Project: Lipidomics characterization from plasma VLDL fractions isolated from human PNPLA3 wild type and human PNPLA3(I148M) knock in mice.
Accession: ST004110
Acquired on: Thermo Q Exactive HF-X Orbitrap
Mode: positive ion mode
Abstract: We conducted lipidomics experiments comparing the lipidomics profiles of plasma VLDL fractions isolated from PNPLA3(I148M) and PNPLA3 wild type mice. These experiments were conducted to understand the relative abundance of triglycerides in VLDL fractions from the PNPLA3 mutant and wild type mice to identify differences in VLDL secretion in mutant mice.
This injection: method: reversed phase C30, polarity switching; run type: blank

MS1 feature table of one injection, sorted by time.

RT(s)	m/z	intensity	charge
800	323.1824	1.5e5	-
800	256.1539	1.2e5	-
800	207.1492	1.2e5	-
802	536.6130	1.6e5	-
803	432.2802	1.8e5	-
803	216.1455	1.4e5	-
804	1072.3079	4.4e5	1
804	311.1825	1.8e5	-
805	776.5738	1.6e5	-
805	715.6656	1.3e5	-
806	345.0471	1.7e5	-
806	231.1200	1.6e5	-
806	203.1503	1.4e5	-
806	578.5155	1.4e5	-
806	461.4463	1.3e5	-
806	228.1166	1.2e5	-
807	333.2395	1.4e5	-
807	537.5020	1.4e5	-
807	480.4596	1.4e5	-
808	201.1233	1.3e5	-
808	313.1616	1.6e5	-
809	251.1251	2.0e5	-
809	673.5289	1.4e5	-
809	295.2126	1.2e5	-
809	261.1960	1.2e5	-
810	302.3051	1.8e5	-
810	747.6794	1.6e5	-
810	293.2085	1.4e5	-
810	228.1454	1.3e5	-
810	335.2190	1.3e5	-
810	279.1574	1.3e5	-
810	245.1719	1.2e5	-
811	223.1184	2.7e5	-
812	568.5670	1.8e5	-
812	203.1390	1.6e5	-
812	476.3067	1.4e5	-
813	281.1721	1.7e5	-
813	429.3184	1.7e5	-
813	291.2535	1.6e5	-
813	309.2032	1.6e5	-
813	265.0906	1.5e5	-
813	224.1499	1.5e5	-
813	213.1709	1.5e5	-
813	248.1351	1.4e5	-
813	381.3398	1.3e5	-
813	313.1165	1.3e5	-
814	452.3580	1.6e5	-
814	226.0120	1.5e5	-
814	504.4971	1.4e5	-
815	280.1759	1.9e5	-
815	293.1724	1.8e5	-
815	340.3319	1.7e5	-
815	754.6192	1.6e5	-
815	337.2344	1.5e5	-
815	256.1906	1.4e5	-
815	551.2406	1.4e5	-
815	216.1593	1.3e5	-
815	520.3328	1.3e5	-
816	393.3384	2.4e5	-
816	453.3979	1.8e5	-
816	517.5092	1.6e5	-
816	255.1449	1.5e5	-
816	240.1806	1.5e5	-
816	834.6146	1.4e5	-
816	231.1349	1.4e5	-
816	405.1255	1.3e5	-
816	203.1503	1.2e5	-
817	776.5741	1.9e5	-
817	275.2773	1.7e5	-
817	562.5749	1.6e5	-
818	241.2021	1.8e5	-
818	408.3319	1.5e5	-
818	689.5239	1.5e5	-
818	209.1647	1.4e5	-
818	596.5263	1.2e5	-
819	740.5780	2.0e5	-
819	309.1304	1.5e5	-
819	294.9388	1.5e5	-
819	240.1704	1.4e5	-
819	204.1594	1.4e5	-
820	327.2014	1.6e5	-
820	496.3849	1.3e5	-
821	356.2852	1.9e5	-
821	256.0868	1.8e5	-
821	759.6730	1.4e5	-
822	536.6129	4.5e5	1
822	740.6999	1.7e5	-
822	224.8382	1.4e5	-
822	983.8729	1.3e5	-
823	704.5214	2.1e5	-
823	257.1722	1.8e5	-
823	252.9092	1.2e5	-
823	287.1465	1.7e5	-
823	280.1760	1.5e5	-
823	239.0800	1.4e5	-
823	381.1492	1.3e5	-
823	218.1079	1.3e5	-
824	237.1340	2.0e5	-
824	266.1964	1.4e5	-
825	356.9092	1.5e5	-
